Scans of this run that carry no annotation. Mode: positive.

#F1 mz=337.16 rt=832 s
peak 320.165 834
peak 319.067 10000
peak 309.068 407
peak 305.026 407
peak 301.080 2661
peak 295.177 697
peak 294.168 1539
peak 293.036 908
peak 292.102 540
peak 291.074 1847
peak 277.057 1080
peak 276.203 401
peak 275.200 406
peak 273.079 634
peak 191.126 460

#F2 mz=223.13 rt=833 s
peak 206.051 864
peak 205.100 10000
peak 203.915 485
peak 195.007 1383
peak 187.034 616
peak 180.960 1090
peak 179.067 542
peak 177.090 2236
peak 166.977 714
peak 164.976 2993
peak 163.093 1647
peak 159.081 474
peak 153.129 731
peak 148.989 544
peak 138.940 2029
peak 125.104 494

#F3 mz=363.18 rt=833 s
peak 346.060 953
peak 345.094 10000
peak 344.089 770
peak 335.119 519
peak 327.147 1232
peak 319.192 681
peak 318.123 619
peak 317.055 1199
peak 309.123 739
peak 303.123 623
peak 301.076 548
peak 299.119 924
peak 230.105 5044
peak 214.273 414
peak 156.101 555

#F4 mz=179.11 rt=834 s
peak 179.114 1064
peak 161.028 10000
peak 151.048 848
peak 137.009 5684
peak 133.057 679
peak 118.903 1533

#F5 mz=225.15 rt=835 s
peak 208.034 534
peak 207.065 10000
peak 197.039 648
peak 189.088 988
peak 183.004 759
peak 180.077 1133
peak 179.095 978
peak 168.871 409
peak 164.984 986
peak 128.154 706

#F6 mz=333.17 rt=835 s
peak 316.096 434
peak 315.083 10000
peak 305.054 631
peak 297.019 1781
peak 289.098 498
peak 288.084 493
peak 287.156 1409
peak 273.203 665
peak 271.141 549
peak 269.209 632

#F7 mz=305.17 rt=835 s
peak 288.211 497
peak 287.063 10000
peak 286.206 623
peak 273.084 406
peak 269.106 1464
peak 263.078 618
peak 261.070 883
peak 260.161 403
peak 259.061 1564
peak 247.211 489
peak 245.233 763
peak 241.111 739
peak 230.987 412

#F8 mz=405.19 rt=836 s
peak 388.115 977
peak 387.111 10000
peak 386.463 743
peak 377.231 574
peak 369.060 1089
peak 361.178 602
peak 360.111 557
peak 359.127 1288
peak 351.094 413
peak 343.127 573
peak 341.105 494

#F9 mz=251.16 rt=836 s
peak 233.959 417
peak 233.054 10000
peak 222.955 580
peak 215.078 1249
peak 209.039 837
peak 205.073 1161
peak 191.183 549
peak 177.133 542

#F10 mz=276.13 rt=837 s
peak 259.121 948
peak 258.092 10000
peak 248.083 2052
peak 246.124 593
peak 234.072 704
peak 231.985 534
peak 231.022 1036
peak 230.052 2395
peak 220.072 666
peak 216.993 616
peak 216.164 829
peak 204.174 844

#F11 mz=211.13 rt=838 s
peak 196.036 769
peak 194.100 465
peak 192.967 10000
peak 183.188 835
peak 174.952 924
peak 165.124 1152
peak 155.079 515
peak 152.895 410
peak 150.996 916
peak 148.902 469
peak 133.033 401
peak 123.041 423
peak 82.992 411

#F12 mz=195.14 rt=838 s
peak 178.020 858
peak 177.051 10000
peak 167.093 1039
peak 162.967 412
peak 159.027 2734
peak 153.996 502
peak 153.041 1600
peak 149.043 2869
peak 138.979 527
peak 138.059 547
peak 137.068 943
peak 135.015 2357
peak 133.093 669
peak 120.980 704
peak 112.972 1249
peak 100.913 1187
peak 89.009 509

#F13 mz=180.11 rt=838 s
peak 162.921 666
peak 162.023 9521
peak 152.011 1443
peak 137.940 10000
peak 137.068 2285
peak 136.098 859
peak 134.988 565
peak 134.118 933
peak 124.128 530
peak 119.966 2979
peak 110.019 694

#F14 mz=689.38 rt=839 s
peak 680.306 814
peak 672.266 2646
peak 671.616 942
peak 671.030 10000
peak 667.099 432
peak 658.066 884
peak 657.085 437
peak 654.332 1014
peak 653.202 2917
peak 652.479 695
peak 646.302 768
peak 645.063 1665
peak 643.074 1807
peak 639.231 491
peak 629.371 442
peak 627.277 598
peak 625.209 567
peak 604.089 400
peak 589.290 482
peak 583.134 450
peak 543.206 845
peak 390.243 431
peak 367.312 559

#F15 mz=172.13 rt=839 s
peak 157.069 1481
peak 154.102 699
peak 129.936 7681
peak 89.016 531
peak 87.930 10000
peak 72.916 1213

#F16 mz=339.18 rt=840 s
peak 322.028 1268
peak 321.053 10000
peak 311.032 694
peak 307.097 687
peak 303.103 1844
peak 295.042 826
peak 294.180 877
peak 293.028 1663
peak 279.073 418

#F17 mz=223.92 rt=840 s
peak 206.090 5342
peak 205.083 10000
peak 195.970 421
peak 195.033 1107
peak 187.058 632
peak 182.985 793
peak 181.989 726
peak 181.091 688
peak 179.031 419
peak 178.146 771
peak 176.991 1785
peak 165.007 1328
peak 163.114 1643
peak 149.965 933
peak 149.041 1215
peak 147.978 842
peak 139.066 621
peak 136.992 680
peak 129.986 549
peak 128.143 655
peak 121.074 423

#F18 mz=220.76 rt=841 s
peak 204.201 1229
peak 203.018 10000
peak 202.071 4954
peak 193.190 1085
peak 192.120 936
peak 179.049 1270
peak 178.087 632
peak 177.030 1970
peak 175.025 2620
peak 174.125 428
peak 172.059 667
peak 165.064 840
peak 163.161 667
peak 161.059 1172

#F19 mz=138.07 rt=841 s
peak 119.930 2146
peak 110.040 2632
peak 96.871 2067
peak 95.864 10000
peak 94.931 681
peak 68.999 401

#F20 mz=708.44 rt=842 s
peak 700.206 505
peak 691.270 4353
peak 690.755 2122
peak 690.039 10000
peak 685.716 795
peak 680.775 1464
peak 673.423 506
peak 672.131 1487
peak 665.255 1914
peak 664.368 3464
peak 658.444 633
peak 655.156 1199
peak 654.470 1149
peak 650.517 402
peak 647.377 532
peak 645.068 948
peak 644.280 455
peak 636.634 714
peak 628.372 464
peak 616.220 406
peak 610.297 735
peak 604.252 422
peak 596.279 666
peak 588.065 766
peak 555.021 487
peak 545.350 804
peak 480.134 709
peak 477.219 503
peak 452.335 403
peak 370.009 401
peak 326.960 441
peak 236.144 548

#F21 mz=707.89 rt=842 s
peak 689.927 10000
peak 689.132 9434
peak 676.271 917
peak 672.258 894
peak 671.366 3376
peak 665.768 566
peak 664.350 1631
peak 663.219 2094
peak 661.867 452
peak 653.249 1279
peak 648.222 515
peak 644.922 1948
peak 644.273 497
peak 627.253 1240
peak 626.235 488
peak 625.306 581
peak 608.137 539
peak 582.266 449
peak 564.150 565
peak 555.055 633
peak 478.422 489
peak 429.357 494

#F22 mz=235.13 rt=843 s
peak 218.036 662
peak 216.999 10000
peak 207.130 1183
peak 199.225 498
peak 193.025 1478
peak 191.099 878
peak 189.046 8955
peak 179.076 3901
peak 177.961 449
peak 177.054 2136
peak 175.021 2771
peak 173.103 490
peak 165.005 535
peak 163.147 523
peak 151.114 541
peak 148.953 440
peak 147.045 594
peak 137.052 798
peak 127.003 692
peak 124.926 469
peak 123.028 415
peak 109.057 1603

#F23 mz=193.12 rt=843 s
peak 174.973 10000
peak 164.987 809
peak 157.025 1636
peak 150.981 1090
peak 147.037 800
peak 136.989 683
peak 135.061 466
peak 133.030 2952

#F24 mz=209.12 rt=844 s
peak 191.950 803
peak 191.029 10000
peak 180.988 1406
peak 172.909 845
peak 167.058 1842
peak 163.131 1815
peak 152.988 870
peak 151.141 1346
peak 149.019 2294
peak 121.009 603
peak 109.075 816

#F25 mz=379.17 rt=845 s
peak 362.129 1079
peak 361.082 10000
peak 360.250 1193
peak 351.070 506
peak 343.058 1769
peak 342.415 521
peak 335.210 574
peak 334.134 685
peak 333.112 1735
peak 319.183 1205
peak 317.125 404
peak 315.168 837
peak 233.901 459

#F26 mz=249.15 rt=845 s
peak 231.994 545
peak 231.030 10000
peak 220.975 773
peak 213.076 978
peak 207.093 674
peak 205.108 536
peak 203.126 1886
peak 191.180 646
peak 189.119 1478
peak 177.059 449
peak 161.115 571

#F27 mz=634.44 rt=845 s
peak 625.259 471
peak 624.738 632
peak 617.070 10000
peak 616.212 6719
peak 615.703 538
peak 599.062 1477
peak 598.298 1268
peak 591.144 476
peak 589.946 1305
peak 585.191 402
peak 581.275 480
peak 573.321 428
peak 572.102 602
peak 570.454 411
peak 425.189 1214
peak 366.936 1515
peak 309.194 693

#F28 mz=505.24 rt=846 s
peak 488.181 1227
peak 487.092 10000
peak 486.252 413
peak 469.152 2412
peak 458.873 695
peak 451.065 405
peak 423.274 437

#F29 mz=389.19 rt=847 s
peak 372.097 1016
peak 371.104 10000
peak 353.104 1847
peak 345.139 1112
peak 344.154 411
peak 343.066 1615
peak 329.258 808
peak 325.122 422
peak 285.182 442

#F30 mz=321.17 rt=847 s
peak 304.118 424
peak 303.120 10000
peak 293.243 449
peak 285.145 1694
peak 275.057 1481
peak 261.111 804
peak 259.050 467
peak 257.085 683
peak 243.150 417

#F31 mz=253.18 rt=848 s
peak 236.088 790
peak 235.123 10000
peak 225.051 541
peak 217.111 1530
peak 210.998 865
peak 209.035 665
peak 207.078 1184
peak 196.970 451
peak 192.986 997
peak 189.157 429

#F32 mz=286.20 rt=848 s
peak 269.054 2932
peak 268.060 10000
peak 259.198 550
peak 258.123 830
peak 251.258 765
peak 249.917 649
peak 245.208 427
peak 242.056 775
peak 240.909 2720
peak 240.163 758
peak 226.064 806
peak 212.250 403
peak 201.169 541
peak 197.987 1230

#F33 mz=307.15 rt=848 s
peak 289.998 760
peak 289.082 10000
peak 288.058 723
peak 279.061 605
peak 271.047 1681
peak 261.089 1483
peak 247.077 782
peak 245.195 577
peak 243.152 453
peak 225.079 568
peak 203.129 477

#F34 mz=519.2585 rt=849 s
peak 509.505 479
peak 502.276 1597
peak 501.095 10000
peak 484.229 633
peak 483.086 3005
peak 475.278 1266
peak 473.022 1087
peak 465.056 450
peak 459.128 482
peak 457.260 1130
peak 455.171 924
peak 391.269 511
peak 331.321 597

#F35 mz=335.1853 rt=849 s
peak 317.114 10000
peak 299.099 1114
peak 289.109 1165
peak 271.087 517

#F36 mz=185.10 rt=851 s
peak 167.003 1566
peak 139.051 579
peak 135.032 10000
peak 123.056 1432
peak 108.988 7280
peak 93.012 418

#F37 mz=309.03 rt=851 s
peak 291.009 10000
peak 290.218 1671
peak 281.094 411
peak 273.068 1027
peak 263.217 1267
peak 249.034 648
peak 164.069 3301

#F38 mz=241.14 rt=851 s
peak 223.036 10000
peak 213.170 1049
peak 205.088 484
peak 199.003 531
peak 195.059 537
peak 151.063 408
peak 110.907 3191

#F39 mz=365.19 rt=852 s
peak 348.110 939
peak 347.145 10000
peak 346.305 1501
peak 329.173 1869
peak 319.142 1517
peak 305.049 646
peak 301.069 623
peak 287.273 749
peak 286.255 428

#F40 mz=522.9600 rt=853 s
peak 505.844 614
peak 505.018 10000
peak 504.081 3818
peak 494.849 418
peak 494.290 404
peak 487.207 2212
peak 486.105 1384
peak 479.159 774
peak 477.119 540
peak 469.070 587
peak 463.284 436
peak 461.213 593
peak 459.181 952
peak 395.101 4038
peak 376.969 1606
peak 250.999 1422
peak 248.963 787
peak 203.085 516
peak 202.122 400
peak 201.097 1907
peak 159.111 1219

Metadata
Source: Ircinia campana
MS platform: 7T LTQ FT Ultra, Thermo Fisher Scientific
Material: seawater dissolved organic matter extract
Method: reverse phase LC, positive ESI, FT-ICR
Treatment: exhalent seawater
Setting: near-shore hard bottom reef
Dataset: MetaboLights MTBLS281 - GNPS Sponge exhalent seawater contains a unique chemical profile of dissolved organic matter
